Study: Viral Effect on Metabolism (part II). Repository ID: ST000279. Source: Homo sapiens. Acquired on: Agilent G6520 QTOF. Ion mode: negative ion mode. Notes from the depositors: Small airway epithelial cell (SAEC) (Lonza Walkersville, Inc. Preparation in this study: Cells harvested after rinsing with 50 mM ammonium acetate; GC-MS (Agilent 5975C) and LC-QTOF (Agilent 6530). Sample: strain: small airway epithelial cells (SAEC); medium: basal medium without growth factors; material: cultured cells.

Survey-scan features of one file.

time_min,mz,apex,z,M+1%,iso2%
9.51,275.049,1.2e3,-,-,-
9.53,150.886,2.6e3,-,-,-
9.53,904.879,2.5e3,-,-,-
9.53,992.086,2.3e3,-,-,-
9.53,211.071,1.8e3,-,-,-
9.54,1051.040,3.5e3,-,-,-
9.54,419.084,1.4e3,-,-,-
9.56,734.998,2.3e3,-,-,-
9.56,527.131,2.2e3,-,-,-
9.56,319.253,1.4e3,-,-,-
9.56,702.756,1.3e3,-,-,-
9.56,415.964,1.2e3,-,-,-
9.58,1108.999,2.8e3,-,-,-
9.59,268.800,3.2e3,-,-,-
9.59,248.043,2.9e3,-,-,-
9.59,646.794,2.2e3,-,-,-
9.59,471.926,2.1e3,-,-,-
9.59,966.833,1.9e3,-,-,-
9.59,518.183,1.7e3,-,-,-
9.59,762.712,1.4e3,-,-,-
9.61,588.836,2.7e3,-,-,-
9.61,644.797,2.1e3,-,-,-
9.61,789.964,1.7e3,-,-,-
9.61,590.834,1.6e3,-,-,-
9.61,289.074,1.4e3,-,-,-
9.63,435.005,2.0e3,-,-,-
9.63,850.914,1.8e3,-,-,-
9.63,746.976,1.4e3,-,-,-
9.63,520.172,1.2e3,-,-,-
9.64,526.883,4.0e3,-,-,-
9.64,586.838,3.5e3,-,-,-
9.64,263.053,3.1e3,-,-,-
9.64,792.956,2.3e3,-,-,-
9.64,637.065,1.6e3,-,-,-
9.64,744.972,1.4e3,-,-,-
9.66,152.883,3.2e3,-,-,-
9.66,1047.044,2.7e3,-,-,-
9.66,266.803,2.5e3,-,-,-
9.66,844.927,2.3e3,-,-,-
9.66,676.043,2.0e3,-,-,-
9.66,995.078,1.7e3,-,-,-
9.66,211.067,1.6e3,-,-,-
9.66,262.063,1.4e3,-,-,-
9.66,187.992,1.4e3,-,-,-
9.68,957.970,3.2e3,-,-,-
9.68,629.061,2.1e3,-,-,-
9.68,704.754,1.6e3,-,-,-
9.68,1105.004,1.4e3,-,-,-
9.68,1052.043,1.3e3,-,-,-
9.69,848.917,3.6e3,-,-,-
9.69,1164.961,2.3e3,-,-,-
9.71,559.125,3.0e3,-,-,-
9.71,1166.957,2.6e3,1,46,-
9.71,231.062,1.8e3,-,-,-
9.71,419.087,1.6e3,-,-,-
9.71,134.898,1.5e3,-,-,-
9.71,329.090,1.5e3,-,-,-
9.71,311.169,1.3e3,-,-,-
9.73,197.807,3.8e3,-,-,-
9.73,906.876,2.8e3,-,-,-
9.73,250.039,1.4e3,-,-,-
9.74,846.920,4.2e3,-,-,-
9.74,217.083,2.3e3,-,-,-
9.74,474.920,2.2e3,-,-,-
9.74,146.047,1.8e3,-,-,-
9.74,584.842,1.8e3,-,-,-
9.74,276.050,1.7e3,-,-,-
9.74,313.020,1.6e3,-,-,-
9.74,677.040,1.5e3,-,-,-
9.74,457.157,1.5e3,-,-,-
9.74,469.928,1.5e3,-,-,-
9.76,470.252,1.6e3,-,-,-
9.76,368.981,1.6e3,-,-,-
9.76,1110.995,1.5e3,-,-,-
9.76,164.836,1.4e3,-,-,-
9.78,270.797,2.4e3,-,-,-
9.78,579.166,1.9e3,-,-,-
9.79,993.081,4.0e3,1,41,-
9.79,437.004,1.4e3,-,-,-
9.79,370.978,1.4e3,-,-,-
9.79,687.020,1.4e3,-,-,-
9.79,141.124,1.3e3,-,-,-
9.81,413.966,2.6e3,-,-,-
9.81,309.081,2.5e3,-,-,-
9.81,1168.955,1.9e3,-,-,-
9.81,532.877,1.8e3,-,-,-
9.81,193.007,1.4e3,-,-,-
9.83,199.804,2.0e3,-,-,-
9.83,428.937,1.4e3,-,-,-
9.84,1195.204,2.4e3,-,-,-
9.84,368.983,1.7e3,-,-,-
9.86,160.841,4.1e3,-,-,-
9.86,1107.001,3.1e3,-,-,-
9.86,411.969,2.5e3,-,-,-
9.86,689.017,2.0e3,-,-,-
9.86,1192.211,1.9e3,-,-,-
9.86,426.940,1.4e3,-,-,-
9.86,388.823,1.3e3,-,-,-
9.86,413.101,1.2e3,-,-,-
9.88,274.051,3.3e3,-,-,-
9.88,524.297,3.1e3,-,-,-
9.88,932.131,2.8e3,-,-,-
9.88,956.976,2.1e3,-,-,-
9.88,419.083,1.9e3,-,-,-
9.88,734.003,1.6e3,-,-,-
9.88,486.895,1.3e3,-,-,-
9.89,89.025,3.7e3,-,-,-
9.89,1053.038,1.7e3,-,-,-
9.89,618.085,1.7e3,-,-,-
9.89,405.072,1.5e3,-,-,-
9.89,573.100,1.4e3,-,-,-
9.89,221.017,1.3e3,-,-,-
9.91,185.994,3.4e3,-,-,-
9.93,411.048,3.3e3,-,-,-
9.93,479.182,1.3e3,-,-,-
9.93,193.009,1.3e3,-,-,-
9.93,525.302,1.2e3,-,-,-
9.94,937.122,1.3e3,-,-,-
9.94,316.064,1.3e3,-,-,-
9.94,174.104,1.2e3,-,-,-
9.96,435.003,1.8e3,-,-,-
9.96,322.075,1.7e3,-,-,-
9.96,487.278,1.6e3,-,-,-
9.96,456.198,1.2e3,-,-,-
9.98,1136.250,2.5e3,-,-,-
9.99,891.139,1.3e3,-,-,-
10.01,1191.210,3.9e3,-,-,-
10.01,571.102,2.6e3,-,-,-
10.01,115.023,1.6e3,-,-,-
10.03,831.184,1.9e3,-,-,-
10.03,631.058,1.7e3,-,-,-
10.03,221.015,1.4e3,-,-,-
10.04,201.035,2.5e3,-,-,-
10.04,1194.209,2.2e3,-,-,-
10.04,193.008,1.6e3,-,-,-
10.04,527.140,1.4e3,-,-,-
10.06,1010.028,3.4e3,1,35,-
10.06,311.023,3.3e3,-,-,-
10.06,407.063,3.1e3,-,-,-
10.06,819.207,3.0e3,-,-,-
10.06,1137.246,2.5e3,1,38,-
10.06,148.981,2.5e3,-,-,-
10.06,318.038,2.4e3,-,-,-
10.06,1079.288,1.8e3,-,-,-
10.06,878.167,1.5e3,-,-,-
10.06,889.142,1.3e3,-,-,-
10.06,409.060,1.3e3,-,-,-
10.06,429.043,1.3e3,-,-,-
10.08,522.280,1.2e3,-,-,-
10.09,695.024,1.9e3,-,-,-
10.09,322.080,1.5e3,-,-,-
10.09,833.180,1.5e3,-,-,-
10.09,211.064,1.4e3,-,-,-
10.11,635.069,4.0e3,1,25,-
10.11,895.148,2.2e3,-,-,-
10.11,693.027,2.0e3,-,-,-
10.11,431.105,1.9e3,-,-,-
10.11,706.152,1.4e3,-,-,-
10.11,461.048,1.3e3,-,-,-
10.13,371.085,3.5e3,-,-,-
10.13,637.091,2.9e3,-,-,-
10.13,609.184,2.5e3,-,-,-
10.13,458.977,1.8e3,-,-,-
10.13,719.057,1.8e3,-,-,-
10.13,480.955,1.4e3,-,-,-
10.13,481.033,1.4e3,-,-,-
10.13,460.971,1.2e3,-,-,-
10.14,399.033,3.4e3,-,-,-
10.14,459.053,2.9e3,-,-,-
10.14,431.111,2.3e3,-,-,-
10.14,446.074,1.9e3,-,-,-
10.16,897.162,1.7e3,-,-,-
10.16,659.114,1.5e3,-,-,-
10.16,721.053,1.3e3,-,-,-
10.18,422.995,2.5e3,-,-,-
10.18,359.024,2.3e3,-,-,-
10.18,401.023,2.2e3,-,-,-
10.18,631.163,1.4e3,-,-,-
10.19,921.180,2.8e3,-,-,-
10.19,1097.272,2.6e3,1,47,71
10.19,1181.260,1.8e3,-,-,-
10.19,943.163,1.5e3,-,-,-
10.19,661.365,1.5e3,-,-,-
10.21,663.086,2.0e3,-,-,-
10.21,301.088,1.7e3,-,-,-
10.21,130.046,1.3e3,-,-,-
10.23,663.363,1.5e3,1,44,-
10.23,923.172,1.5e3,-,-,-
10.24,322.088,1.9e3,-,-,-
10.26,501.171,2.9e3,-,-,-
10.26,433.183,2.7e3,-,-,-
10.26,743.177,2.3e3,-,-,-
10.26,508.068,1.5e3,-,-,-
10.26,765.157,1.4e3,-,-,-
10.26,194.060,1.2e3,-,-,-
10.28,767.143,2.5e3,-,-,-
10.28,565.103,2.5e3,-,-,-
10.28,693.264,1.2e3,-,-,-
10.29,172.006,1.5e3,-,-,-
10.31,581.170,2.8e3,1,30,-
10.31,945.214,2.5e3,-,-,-
10.31,219.082,1.4e3,-,-,-
10.31,129.089,1.4e3,-,-,-
10.33,773.224,4.0e3,-,-,-
10.33,1033.306,3.3e3,1,46,-
10.33,241.091,2.8e3,-,-,-
10.33,343.077,2.5e3,-,-,-
10.33,470.117,1.7e3,-,-,-
10.33,514.147,1.7e3,-,-,-
10.34,861.235,3.3e3,1,42,-
10.34,1041.313,3.1e3,1,51,-
10.34,967.193,2.1e3,-,-,-
10.34,663.169,1.4e3,1,58,-
10.36,1124.299,3.0e3,1,77,28
10.36,795.206,1.6e3,-,-,-
10.36,262.073,1.6e3,-,-,-
10.36,921.225,1.6e3,-,-,-
10.36,718.392,1.4e3,-,-,-
10.36,205.058,1.2e3,-,-,-
10.38,390.116,2.0e3,-,-,-
10.38,479.181,1.9e3,-,-,-
10.38,1147.277,1.6e3,-,-,-
10.38,436.126,1.3e3,-,-,-
10.38,775.224,1.2e3,-,-,-
10.39,662.174,2.1e3,-,-,-
10.39,322.083,1.8e3,-,-,-
10.39,1189.245,1.3e3,-,-,-
10.41,908.268,2.8e3,-,-,-
10.41,707.117,2.6e3,-,-,-
10.41,241.092,2.4e3,-,-,-
10.41,313.080,1.6e3,-,-,-
10.41,1168.326,1.6e3,-,-,-
10.41,684.156,1.4e3,-,-,-
10.41,774.228,1.4e3,-,-,-
10.43,403.095,2.9e3,-,-,-
10.43,515.146,2.1e3,-,-,-
10.43,281.098,1.9e3,-,-,-
10.43,930.256,1.7e3,1,41,-
10.43,456.198,1.3e3,-,-,-
10.44,1145.279,4.0e3,1,55,-
10.44,335.068,3.2e3,-,-,-
10.44,619.113,1.3e3,-,-,-
10.44,909.178,1.2e3,-,-,-
10.46,1167.260,2.6e3,-,-,-
10.46,801.216,1.7e3,-,-,-
10.46,597.131,1.3e3,-,-,-
10.46,879.188,1.2e3,1,63,-
10.48,343.074,3.3e3,-,-,-
10.48,535.127,2.6e3,-,-,-
10.48,686.142,1.9e3,-,-,-
10.48,649.196,1.7e3,1,57,-
10.48,789.121,1.4e3,-,-,-
10.49,275.050,3.1e3,-,-,-
10.49,929.162,1.8e3,-,-,-
10.49,991.166,1.8e3,-,-,-
10.49,417.068,1.7e3,-,-,-
10.49,641.091,1.5e3,-,-,-
10.49,587.086,1.4e3,-,-,-
10.49,508.064,1.3e3,-,-,-
10.51,424.080,2.5e3,-,-,-
10.51,419.050,2.5e3,-,-,-
10.51,687.108,1.8e3,-,-,-
10.51,201.029,1.8e3,-,-,-
10.51,399.029,1.4e3,-,-,-
10.51,1035.123,1.4e3,-,-,-
10.53,670.177,3.0e3,-,-,-
10.53,359.032,2.3e3,-,-,-
10.53,1013.146,2.0e3,-,-,-
10.53,605.133,1.9e3,-,-,-
10.53,258.058,1.7e3,-,-,-
10.53,367.038,1.6e3,-,-,-
10.53,493.122,1.5e3,-,-,-
10.53,729.104,1.5e3,-,-,-
10.53,692.158,1.4e3,-,-,-
10.53,129.090,1.4e3,-,-,-
10.53,192.068,1.3e3,-,-,-
10.54,704.371,3.4e3,-,-,-
10.54,589.065,2.9e3,-,-,-
10.54,731.083,2.8e3,3,106,-
10.54,690.390,2.5e3,-,-,-
10.54,702.377,1.7e3,-,-,-
10.54,301.065,1.6e3,-,-,-
10.54,275.100,1.4e3,-,-,-
10.54,670.359,1.3e3,-,-,-
10.56,529.042,3.3e3,-,-,-
10.56,837.475,3.0e3,-,-,-
10.56,487.030,2.4e3,-,-,-
10.56,793.056,2.1e3,-,-,-
10.56,745.418,2.1e3,-,-,-
10.56,921.167,1.6e3,-,-,-
10.56,611.046,1.3e3,-,-,-
10.56,747.412,1.3e3,-,-,-
10.58,432.083,3.9e3,-,-,-
10.58,435.123,3.4e3,-,-,-
10.58,705.388,2.6e3,1,51,-
10.58,281.248,2.1e3,-,-,-
10.58,715.409,2.1e3,-,-,-
10.58,687.239,2.0e3,-,-,-
10.58,691.383,1.9e3,-,-,-
10.58,703.383,1.9e3,-,-,-
10.58,793.201,1.7e3,-,-,-
10.58,866.459,1.4e3,1,76,-
10.58,859.027,1.3e3,-,-,-
10.58,621.334,1.3e3,-,-,-
10.58,648.341,1.3e3,-,-,-
10.58,776.143,1.2e3,-,-,-
10.59,451.161,3.6e3,-,-,-
10.59,688.372,3.0e3,-,-,-
10.59,753.066,2.9e3,1,35,-
10.59,865.471,2.7e3,-,-,-
10.59,487.179,2.4e3,-,-,-
10.59,719.398,2.4e3,1,48,-
10.59,300.068,2.3e3,-,-,-
10.59,359.027,2.3e3,-,-,-
10.59,672.374,2.1e3,1,55,-
10.59,516.062,1.9e3,-,-,-
10.59,633.300,1.9e3,-,-,-
10.59,674.358,1.9e3,1,65,99
10.59,771.223,1.9e3,-,-,-
10.59,730.392,1.6e3,-,-,-
10.59,553.009,1.5e3,-,-,-
10.59,729.401,1.4e3,-,-,-
10.61,510.993,3.6e3,-,-,-
10.61,576.966,2.9e3,-,-,-
10.61,527.148,2.7e3,-,-,-
10.61,717.399,2.6e3,-,-,-
10.61,688.367,2.4e3,-,-,-
10.61,718.394,2.0e3,-,-,-
10.61,337.234,1.9e3,-,-,-
10.61,838.474,1.7e3,-,-,-
10.61,733.409,1.7e3,-,-,-
10.61,315.043,1.5e3,-,-,-
10.61,553.002,1.5e3,-,-,-
10.61,746.419,1.4e3,-,-,-
10.63,547.212,4.1e3,1,37,28
10.63,467.152,3.4e3,1,27,-
10.63,511.139,2.5e3,-,-,-
10.63,478.174,1.6e3,-,-,-
10.63,646.352,1.5e3,-,-,-
10.63,538.049,1.4e3,-,-,-
10.63,899.164,1.4e3,-,-,-
10.64,533.125,4.1e3,1,30,-
10.64,590.254,3.5e3,1,41,-
10.64,518.185,3.1e3,-,-,-
10.64,573.114,3.0e3,-,-,-
10.64,314.022,1.4e3,-,-,-
10.64,593.141,1.3e3,-,-,-
10.64,421.011,1.3e3,-,-,-
10.66,639.086,2.3e3,-,-,-
10.66,509.153,1.8e3,-,-,-
10.66,745.056,1.5e3,-,-,-
10.66,515.292,1.2e3,-,-,-
10.68,732.415,1.7e3,-,-,-
10.68,428.162,1.7e3,-,-,-
10.68,679.079,1.7e3,-,-,-
10.68,258.053,1.5e3,-,-,-
10.68,194.056,1.3e3,-,-,-
10.68,192.066,1.3e3,-,-,-
10.69,232.021,3.9e3,-,-,-
10.69,349.097,3.0e3,-,-,-
10.69,163.049,2.8e3,-,-,-
10.69,249.078,2.2e3,-,-,-
10.69,358.093,1.5e3,-,-,-
10.69,376.906,1.4e3,-,-,-
10.69,367.046,1.4e3,-,-,-
10.69,314.188,1.3e3,-,-,-
10.71,296.122,3.8e3,-,-,-
10.71,373.055,3.1e3,-,-,-
10.71,419.149,2.5e3,-,-,-
10.71,391.106,2.3e3,-,-,-
10.71,279.060,2.2e3,-,-,-
10.71,754.436,1.8e3,-,-,-
10.71,431.103,1.7e3,-,-,-
10.71,459.142,1.7e3,-,-,-
10.71,301.055,1.5e3,-,-,-
10.71,292.049,1.4e3,-,-,-
10.71,631.076,1.3e3,-,-,-
10.71,660.951,1.3e3,-,-,-
10.71,461.281,1.2e3,-,-,-
10.73,190.009,3.0e3,-,-,-
10.73,318.110,2.1e3,-,-,-
10.73,424.072,2.0e3,-,-,-
10.73,671.068,1.4e3,-,-,-
10.73,246.004,1.4e3,-,-,-
10.74,410.987,3.6e3,-,-,-
10.74,387.027,2.7e3,-,-,-
10.74,353.178,2.4e3,-,-,-
10.74,431.098,1.8e3,-,-,-
10.74,309.024,1.4e3,-,-,-
10.74,492.989,1.3e3,-,-,-
10.76,397.020,4.0e3,-,-,-
10.76,203.057,3.9e3,-,-,-
10.76,211.062,2.1e3,-,-,-
10.76,564.324,1.9e3,-,-,-
10.76,361.947,1.8e3,-,-,-
10.76,728.418,1.7e3,1,69,-
10.76,455.056,1.6e3,-,-,-
10.76,622.349,1.4e3,-,-,-
10.78,415.064,2.9e3,-,-,-
10.78,345.074,2.4e3,-,-,-
